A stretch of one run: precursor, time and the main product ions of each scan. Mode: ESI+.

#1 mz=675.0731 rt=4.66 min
strong (>30%): 133.0836 155.1032 177.1140
medium (5-30%): 102.0634 113.0605 117.0872 122.0645 134.0844 160.0507 161.1151 178.1137 199.1232 232.0529 233.0736 233.7826 263.1490 315.9739 445.0536 473.1884 483.2628 659.9679 673.0834

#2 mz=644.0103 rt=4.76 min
strong (>30%): 644.0125
medium (5-30%): 130.0484 170.9970 188.9381 228.9744 256.8486 313.9043 378.8443 467.8382 473.0464 499.9843 518.0015 520.0083 523.0189 532.2560 550.2133 569.2925 599.9489 602.0261 609.0727 640.1630
weak (<5%): 496.9253

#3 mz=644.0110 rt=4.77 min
strong (>30%): 393.9743 602.0229
medium (5-30%): 123.9934 133.0799 177.0536 228.9646 267.9794 299.0122 302.1509 359.2423 378.9571 400.8467 410.1548 414.2618 417.9646 445.1601 495.7921 502.0034 517.9929 557.2775 637.9727 641.9845

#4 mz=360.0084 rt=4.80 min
strong (>30%): 135.1144 162.1283
medium (5-30%): 132.0933 132.9879 133.0938 136.1171 163.9759 181.1470 198.1525 203.1444 214.9214 219.1725 222.1459 231.0719 240.1574 254.8657 282.1650 290.2304 298.8922 321.2112 335.0331 348.1240

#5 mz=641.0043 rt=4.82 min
strong (>30%): 602.0217 603.0361
medium (5-30%): 227.9656 250.9001 259.2005 286.9387 347.0745 437.0895 443.2577 445.9493 456.9801 473.2330 499.0679 529.0189 530.9739 539.9998 560.9158 575.0150 582.0258 607.2828 638.3127 640.9996

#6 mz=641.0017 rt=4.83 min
strong (>30%): 602.0261
medium (5-30%): 100.9409 113.0825 132.0224 133.0946 192.9388 290.9154 310.0395 312.9821 416.9774 438.9521 439.4214 445.7469 455.9912 477.9889 521.0555 561.9962 582.0117 596.9573 599.9396 603.0380 615.0663

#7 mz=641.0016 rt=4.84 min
strong (>30%): 602.0287
medium (5-30%): 95.0852 109.1038 136.9167 153.0894 166.0504 225.1803 259.1081 262.9709 288.9925 291.1140 305.1779 316.7101 326.2193 327.0279 371.2168 377.1078 475.9937 520.0044 582.0288 603.0480 620.0145

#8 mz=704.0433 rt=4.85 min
strong (>30%): 644.0117
medium (5-30%): 115.9593 214.8944 265.0262 359.9291 385.8814 409.0542 421.0406 422.9133 483.0124 497.9005 542.9288 569.3302 593.0298 596.1179 602.0280 605.1422 616.3685 622.0269 636.9655 645.0032 645.9955

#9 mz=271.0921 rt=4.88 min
strong (>30%): 240.2318
medium (5-30%): 105.0360 129.0678 154.9977 185.0224 199.1095 206.0486 214.9350 241.2340 254.2486 255.2694 256.2641
weak (<5%): 131.0804 200.0317 237.1443 269.1465

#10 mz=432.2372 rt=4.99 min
strong (>30%): 105.0704 121.0647
medium (5-30%): 99.0428 105.1081 109.0286 129.0370 129.0587 147.0643 183.0799 191.0298 193.0915 249.0953 267.1266 281.0960 289.9836 293.1045
weak (<5%): 106.0680 116.9923 122.0679 166.1266 329.1617 361.0115

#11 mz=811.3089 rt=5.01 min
strong (>30%): 425.1341
medium (5-30%): 100.9457 216.0633 296.2068 410.1559 425.0872 426.1406 427.1279 427.1603 454.9084 475.8535 482.7587 554.9662 597.0187 603.1052 616.9218 685.9763 695.9540 705.9780 744.9854 765.5878 772.1541

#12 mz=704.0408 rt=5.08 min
strong (>30%): 643.9993
medium (5-30%): 127.9467 235.9236 293.2099 325.0174 350.6804 352.0303 366.1837 418.8210 437.0053 467.1834 479.0409 510.8913 546.9036 588.8708 594.2644 597.2059 624.9932 644.0513 645.0076 649.1730 652.2281

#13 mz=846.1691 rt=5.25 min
strong (>30%): 644.0059
medium (5-30%): 146.9985 225.1454 226.1444 626.2391 643.9279 645.0150 646.0185 700.9993
weak (<5%): 118.9757 175.0350 192.9734 312.9617 314.1688 333.1812 365.1071 425.2911 536.2378 645.0765 645.1104 658.8478 844.3109

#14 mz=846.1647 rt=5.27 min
strong (>30%): 225.1479 644.0126
medium (5-30%): 185.0077 210.1234 226.1522 446.9933 465.1166 505.2658 511.3091 512.8155 539.1572 540.7938 548.9030 551.6990 556.7137 578.7786 605.2345 630.6453 645.0001 645.0484 669.8254 768.0229

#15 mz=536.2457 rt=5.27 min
strong (>30%): 131.0872 476.2347 536.2422
medium (5-30%): 106.0680 132.0921 137.0956 178.1225 186.9485 202.0735 259.1673 277.1189 286.9282 296.1793 297.1636 323.8947 330.0365 331.2242 352.2937 356.8515 417.2315 480.3066 521.0870

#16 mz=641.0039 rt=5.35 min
strong (>30%): 602.0204
medium (5-30%): 100.9497 147.0442 177.1139 205.0143 248.0033 295.3576 299.9767 379.2303 386.9080 513.0656 528.9722 542.7920 546.8109 566.5393 582.0402 601.9435 602.1086 616.9789 625.0782 627.0512 641.0045

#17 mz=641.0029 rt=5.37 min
strong (>30%): 602.0172
medium (5-30%): 126.0512 205.0221 209.0469 213.1648 214.0101 228.0339 251.1567 265.1689 314.2921 319.1894 365.0145 402.0940 403.1967 467.1833 496.9638 507.0834 542.0020 551.7793 594.3148 601.9255 617.3647

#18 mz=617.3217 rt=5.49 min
strong (>30%): 393.9727 540.0056
medium (5-30%): 134.9979 180.9614 184.0726 242.1862 247.9258 269.9559 283.0112 292.9184 333.9481 336.9224 338.2847 354.9441 372.9675 412.9856 413.9762 475.9966 477.9931 478.0685 501.1701 558.0175

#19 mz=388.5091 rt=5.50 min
strong (>30%): 111.0676 119.0490 123.1103 132.0905 133.1008 136.0902 175.0167 183.0627 185.0656 270.8294 317.0174 317.0455 324.2880 343.2097 359.1302 372.3204
medium (5-30%): 166.0755

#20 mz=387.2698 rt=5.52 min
strong (>30%): 387.2677
medium (5-30%): 98.9860 218.9548
weak (<5%): 186.8233 249.2333 265.1578 293.0892 321.0269

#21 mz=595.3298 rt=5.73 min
strong (>30%): 317.1425 335.1531 353.1637
medium (5-30%): 97.9902 121.0732 204.0721 265.1700 281.0315 297.0977 318.1488 323.8960 334.3227 336.1619 337.1496 337.2736 339.2796 354.1796 360.8208 411.1873 425.2109 473.1945 497.0827

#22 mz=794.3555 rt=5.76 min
strong (>30%): 292.2050 734.3295 734.3616 794.3530
medium (5-30%): 165.0894 184.0725 185.0920 188.1439 249.1389 293.1757 293.2061 315.1942 352.2296 412.2405 521.5497 554.2344 554.2890 627.8931 636.0001 674.0250 674.3282 729.9456

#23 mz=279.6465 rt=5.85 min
strong (>30%): 112.9952 184.0821
medium (5-30%): 111.9911 112.9459 112.9747 124.9806 125.0025 139.0345 145.0233 162.9274 162.9516 179.1198 181.0241 185.0527 216.9779 224.0529 224.1072 228.9900 237.0309 239.1066 240.1149 244.0360

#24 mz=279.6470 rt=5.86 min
strong (>30%): 184.0724
medium (5-30%): 95.0835 104.1094 112.9909 130.0253 131.0002 149.0179 158.9573 162.9545 163.0140 163.1181 180.9512 185.1760 198.9673 207.0533 212.9691 216.9608 226.0122 240.0262 240.0831 241.1002 254.9960

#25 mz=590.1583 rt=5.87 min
strong (>30%): 138.0891 240.1082 271.1442 280.1462
medium (5-30%): 105.1089 192.9589 201.0835 283.9572 289.1588 291.1360 295.2276 298.0556 313.2408 320.1933 334.1309 337.2023 375.2076 467.3141 473.1991 502.2565 554.0965 559.0215

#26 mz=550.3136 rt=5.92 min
strong (>30%): 337.2722
medium (5-30%): 95.0863 116.0717 134.1055 173.1278 191.9077 210.9228 221.1478 223.8722 237.1406 246.9878 304.8409 307.1624 323.1698 338.2743 378.3005 413.1670 439.9629 459.2365 473.1955 494.0031
weak (<5%): 258.1673

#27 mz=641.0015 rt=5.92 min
strong (>30%): 101.0591 287.1208 602.0280
medium (5-30%): 209.0778 273.1908 279.9824 335.2429 349.1711 371.2102 373.2077 478.2758 509.3105 518.3174 544.0817 558.9980 559.7447 580.4361 581.3160 592.3997 605.3311 619.9695 638.2906

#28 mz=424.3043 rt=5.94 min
strong (>30%): 124.0366 424.3094
medium (5-30%): 112.0384 125.0432 173.1294 203.0276 205.0945 209.0159 265.2569 312.1923 315.0553 331.2131 333.1355 378.2647 389.2784
weak (<5%): 215.0096 272.9527 299.1560 379.2131

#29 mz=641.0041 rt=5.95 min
strong (>30%): 602.0154 603.0557
medium (5-30%): 97.0293 202.0526 241.0949 334.1871 338.2797 339.0103 343.2173 407.1820 425.2387 445.1665 473.0747 517.9977 545.4547 567.0521 575.9347 594.3489 612.1946 637.9628 638.3931 641.0023

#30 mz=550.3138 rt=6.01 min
strong (>30%): 116.0701 337.2693
medium (5-30%): 98.9712 152.0898 203.1744 240.0319 263.2006 266.2133 309.2218 312.2282 335.1600 338.2762 355.1238 369.8038 373.1987 378.2897 432.1985 457.2271 459.2399 476.0019 476.2896 497.4515

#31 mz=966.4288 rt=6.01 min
strong (>30%): 966.4339
medium (5-30%): 104.1029 131.1163 183.1074 245.1317 258.1038 319.3409 342.2014 390.1386 404.2475 404.2910 423.2489 459.2501 460.2485 518.3080 667.3188 727.3558 767.7687 842.8883 846.2067 906.4329 907.4348

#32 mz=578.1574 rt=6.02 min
strong (>30%): 104.1076 268.1464 459.2506 518.3209 534.2925 578.1577
medium (5-30%): 136.9307 184.0734 216.9795 229.1039 277.1562 296.0592 313.2116 327.1040 392.0058 432.1898 449.1924 460.2536 478.2584 483.2451 484.7362 515.0150

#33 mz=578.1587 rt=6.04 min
strong (>30%): 141.8188 146.9814 158.0343 184.0713 210.0890 236.9827 259.1523 277.1559 295.2163 337.2022 370.6555 409.0955 431.1716 459.2448 460.2484 475.2180 478.3337 517.2156 518.3225 534.2833 535.3174 578.1557

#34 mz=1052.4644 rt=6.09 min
strong (>30%): 1052.4734
medium (5-30%): 101.0664 148.0739 194.0035 280.1281 296.1112 310.2170 319.2232 341.2065 353.2081 391.1817 430.2757 439.2729 453.2141 459.2358 476.7010 483.7921 534.2520 544.3484 619.8632 861.0178 992.4470

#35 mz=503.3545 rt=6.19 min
strong (>30%): 503.3572
medium (5-30%): 154.0839 194.0391 196.0721 262.8167 263.2065 293.1836 310.0912 311.2156 314.7779 317.2134
weak (<5%): 194.8589 203.1047 251.1940 257.9412 267.0840 275.1274 302.0749 352.9650 399.1899 447.1708 485.2763

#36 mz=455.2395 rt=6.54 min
strong (>30%): 455.2401
medium (5-30%): 95.0837 136.0474 151.0928 162.9680 171.1185 176.8856 177.1768 182.0843 182.1868 185.1284 201.1602 217.2029 225.1101 232.9309 297.1400 315.1325 339.1637 366.1921 393.1994 397.2343 441.3687

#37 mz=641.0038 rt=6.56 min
strong (>30%): 602.0236 639.4068
medium (5-30%): 99.9762 163.0339 175.1476 248.1787 256.2140 333.1430 338.8416 349.1605 363.1200 376.8638 382.2035 393.1476 412.2238 438.2868 477.2557 514.3237 548.9140 603.0325 639.3299 641.0005

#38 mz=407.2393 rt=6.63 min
strong (>30%): 347.2142 407.2366
medium (5-30%): 145.0631 167.1111 190.0997 201.1315 208.1239 209.1204 213.1175 224.0661 235.0941 246.1432 251.9735 258.1230 281.1924 295.1107 297.2648 337.1736 348.2268
weak (<5%): 131.9047 296.1153 361.2706

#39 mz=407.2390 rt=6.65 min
strong (>30%): 213.1136 235.0909 407.2388
medium (5-30%): 150.0989 167.1094 173.1255 236.0975 237.1484 264.1494 293.1028 295.1147 326.1788 329.2291 341.1765 347.2036 347.2270 348.3770
weak (<5%): 317.1817

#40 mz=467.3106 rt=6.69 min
strong (>30%): 467.3116
medium (5-30%): 393.1938
weak (<5%): 127.0726 131.0563 155.1015 169.0650 188.1121 221.0434 234.1468 297.1305 329.1415 336.1369 339.1784 357.1658 366.2225 393.2756 395.2929 402.1841 407.2388 408.2812 449.3166 465.2973

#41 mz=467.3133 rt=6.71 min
strong (>30%): 467.3097
medium (5-30%): 127.0268 149.1411 181.0888 183.0932 196.9491 294.1336 332.0164 342.2185 348.2164 363.1743 367.2136 403.1892 405.2149 407.2390 408.2574 429.2028
weak (<5%): 154.0961 177.1150 315.0531 325.9973 375.1518

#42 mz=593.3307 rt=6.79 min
strong (>30%): 593.3281
medium (5-30%): 145.0622 153.0054 237.1624 253.1430 255.0092 355.2090 388.2878 399.2889 473.3003
weak (<5%): 265.2154 319.0481 355.3010 363.0201 394.3811 397.1568 446.0388 453.2104 493.2899 586.9122 590.3607 590.5170

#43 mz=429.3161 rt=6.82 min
strong (>30%): 429.3123
medium (5-30%): 129.1242 157.0995 172.1178 173.1024 175.1126 196.1125 231.2073 237.1608 252.9739 288.0611 293.9229 300.1659 317.1863 321.0474 339.3328 400.2350 427.2388
weak (<5%): 283.1834

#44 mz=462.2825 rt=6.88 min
strong (>30%): 290.1365 402.2514 403.2627 462.2874
medium (5-30%): 135.0782 177.1068 178.0727 179.0058 181.1325 196.1304 208.1299 209.1387 213.1085 219.1406 223.0612 226.1401 235.9121 271.0737 327.0045 350.1598 382.2644 425.1439

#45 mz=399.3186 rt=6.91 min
strong (>30%): 111.0833 115.9646 116.9731 135.1123 139.1355 170.8566 192.1813 229.9986 256.2136 258.2295 260.1181 270.9174 275.8615 286.9652 300.0903 303.1804 309.9513 324.8663 333.9411 357.1493 375.9548 393.9750

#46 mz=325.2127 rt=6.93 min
strong (>30%): 98.9850 107.0840 186.2284 265.1094 272.0081 274.1982 323.2141 325.2170

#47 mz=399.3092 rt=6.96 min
strong (>30%): 399.3084
medium (5-30%): 115.9640 117.9608 250.9696 319.9724 336.2200 341.1741 369.3538
weak (<5%): 131.9763 180.9733 190.9618 225.0525 243.9352 257.8832 304.0707 309.1236 331.9478 343.1830 350.9563 357.1505 359.2045 379.2958

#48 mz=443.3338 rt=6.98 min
strong (>30%): 443.3356
medium (5-30%): 107.0451 107.0828 109.1025 131.9718 140.0688 151.0726 159.1134 163.1105 181.1137 182.1028 185.1464 227.1882 228.1810 270.9931 285.1830 324.2418 337.1993 342.1222 347.1790 359.2419 385.3134

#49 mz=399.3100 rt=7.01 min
strong (>30%): 399.3058
medium (5-30%): 119.9904 142.0179 203.0326 209.0348 221.0180 229.9183 261.2304 268.9445 284.2731 317.2507 321.2013 331.9102 337.2008 341.1746 343.1929 357.1508 358.1631 375.1680 376.1734 377.1584 397.2329

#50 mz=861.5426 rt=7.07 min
strong (>30%): 507.2700
medium (5-30%): 508.2781 509.2693 599.5104
weak (<5%): 184.0706 185.0842 231.0923 242.1662 253.2587 267.2653 287.0815 334.0543 344.1926 397.3678 411.2498 430.2152 447.7307 511.2007 577.5038 601.4664 603.5417 857.5031

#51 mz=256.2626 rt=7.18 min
strong (>30%): 256.2592
medium (5-30%): 109.0957 119.0877 135.0855 144.1361 145.1024 149.1331 167.0323 175.1469 187.1453 213.1190 214.1343 238.2549

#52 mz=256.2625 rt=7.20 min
strong (>30%): 102.0913 109.0989 121.1022 123.1196 128.0907 130.0779 130.1195 133.0993 144.1372 170.0513 173.9398 174.0957 186.1861 199.1085 200.1955 238.2133
medium (5-30%): 97.1123 116.0992 158.1461 186.1109 198.1848 238.8551

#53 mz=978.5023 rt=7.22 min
strong (>30%): 978.5115
medium (5-30%): 141.0715 252.1747 295.2256 318.2364 321.2352 382.2401 467.3549 468.9671 485.2809 509.2899 509.5893 538.3022 578.5021 626.0223 629.2505 665.2896 858.4718 918.5197 919.4029 919.5048 945.5851

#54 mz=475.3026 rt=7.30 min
strong (>30%): 173.1301 185.1343
medium (5-30%): 115.0530 116.0726 131.0869 132.0873 143.0842 145.0618 156.0510 174.1327 185.0861 186.1344 191.1131 198.0886 209.0801 241.1960 315.2359 327.2368 328.2310 344.1208 417.3464 441.2705

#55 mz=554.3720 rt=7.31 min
strong (>30%): 554.3693
medium (5-30%): 340.3206
weak (<5%): 123.1152 158.1190 175.1311 209.0826 251.0992 256.1660 272.1451 279.1412 283.2658 325.2253 331.1955 333.2483 341.3217 368.0599 371.2309 390.2500 432.2704 471.7449 496.2965 513.2740

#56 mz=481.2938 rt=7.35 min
strong (>30%): 355.2191 481.2866
medium (5-30%): 356.2342
weak (<5%): 149.0350 158.0893 181.0825 234.1212 241.1949 281.0540 288.9862 291.0900 323.9597 355.3254 355.7944 401.7883 452.3509 479.1826

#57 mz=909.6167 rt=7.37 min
strong (>30%): 481.2977 482.3014
medium (5-30%): 483.2975
weak (<5%): 113.0397 142.0716 181.1030 199.1042 203.1327 251.1596 318.1577 325.2137 355.2231 356.2367 377.1485 467.2791 467.3411 482.3992 500.3062 576.4957 586.1273 591.4465 780.5598

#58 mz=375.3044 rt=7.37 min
strong (>30%): 198.9548 250.1735
medium (5-30%): 123.1215 135.1169 167.9829 207.1302 223.1441 234.1366 237.1514 238.0694 249.1634 252.1828 258.1923 261.1755 267.8927 375.3100
weak (<5%): 337.1537

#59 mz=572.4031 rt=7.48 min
strong (>30%): 175.1329 266.1388 369.3592 370.3522 389.2486 447.2926 505.3255
medium (5-30%): 115.0784 117.0855 124.1249 231.1646 246.2296 267.1563 280.1527 289.1238 331.2113 367.2685 368.3431 423.2643 430.2836 451.3013 570.3968

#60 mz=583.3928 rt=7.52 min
strong (>30%): 583.3918
medium (5-30%): 381.1873 389.2494 563.3769
weak (<5%): 100.9012 109.0989 117.0909 173.0782 181.1236 193.1003 196.8599 258.8917 273.1604 276.1346 277.1215 278.1355 336.1702 447.3509 472.0730 487.3250 562.5057 581.3681

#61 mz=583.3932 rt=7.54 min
strong (>30%): 583.3906
medium (5-30%): 118.0745 182.9935 209.1478 259.0667 265.0891 281.1490 288.1591 309.2723 332.2058 338.2209 341.1492 425.2856 429.2812 447.2783 483.3133 489.2136 495.2107 503.3353 529.3292 558.0118 581.5291

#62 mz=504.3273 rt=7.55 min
strong (>30%): 504.3249
medium (5-30%): 162.1243 179.0985 181.0745 181.1181 184.0664 192.0281 197.0830 207.1384 216.1049 217.0856 225.1237 225.1685 236.1318 269.1373 275.1278 319.2064 371.1557 392.1975 393.2023 410.9299 501.3404

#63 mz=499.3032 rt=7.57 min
strong (>30%): 236.1197 328.2083 499.2995
medium (5-30%): 150.1460 165.0929 179.0876 181.1255 198.0745 203.1808 206.1055 213.0116 233.1144 238.1474 309.2044 336.2179 390.1002 390.1758 390.2139 435.3201 439.3032 479.3773 497.2343

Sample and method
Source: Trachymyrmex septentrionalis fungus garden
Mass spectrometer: maXis
Extract: DCM:MeOH 2:1
Method: C18 UHPLC, maXis Q-TOF ESI
Material: fungus garden
Study: 20180213 NSF FGA metadata MassIVE
MassIVE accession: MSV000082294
